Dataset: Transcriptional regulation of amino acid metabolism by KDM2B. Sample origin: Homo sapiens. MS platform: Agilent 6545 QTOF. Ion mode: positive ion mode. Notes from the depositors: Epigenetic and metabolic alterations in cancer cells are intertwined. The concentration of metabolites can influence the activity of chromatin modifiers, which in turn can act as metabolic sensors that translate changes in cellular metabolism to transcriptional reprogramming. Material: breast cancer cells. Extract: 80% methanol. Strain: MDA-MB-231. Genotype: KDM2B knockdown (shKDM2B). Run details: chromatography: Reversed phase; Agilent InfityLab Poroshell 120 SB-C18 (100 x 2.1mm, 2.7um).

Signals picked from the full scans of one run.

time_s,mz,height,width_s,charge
686,959.675,3.9e5,5,-
686,818.945,3.4e5,11,-
686,960.077,3.4e5,5,-
686,744.678,3.1e5,13,-
686,857.567,2.7e5,6,-
686,714.641,2.2e5,6,-
686,959.274,2.2e5,4,-
686,909.829,1.9e5,11,-
686,952.407,1.8e5,4,-
686,779.608,3.2e5,10,-
686,960.276,2.7e5,4,-
686,909.718,1.9e5,7,-
686,237.148,1.8e5,8,-
686,714.808,1.6e5,7,-
687,163.111,4.7e5,6,1
687,351.212,3.9e5,4,2
687,959.477,2.7e5,5,1
687,268.201,2.4e5,6,-
687,362.751,1.9e5,5,2
688,779.517,3.2e5,6,-
688,259.147,2.9e5,4,-
688,231.116,2.4e5,4,-
688,857.369,2.3e5,11,-
688,728.415,2.1e5,4,-
688,460.292,1.9e5,6,1
688,910.266,3.0e5,5,2
688,744.586,2.0e5,5,-
688,728.616,1.5e5,4,-
689,857.469,3.1e5,6,-
689,846.163,1.7e5,9,-
690,227.211,1.3e6,5,-
690,369.077,2.0e5,5,1
690,952.630,1.7e5,12,-
690,226.179,1.5e5,6,-
691,845.965,3.3e5,9,-
691,428.238,2.5e5,6,1
691,569.981,2.4e5,4,3
691,939.848,2.1e5,6,-
691,645.372,2.1e5,4,2
691,774.425,1.9e5,6,-
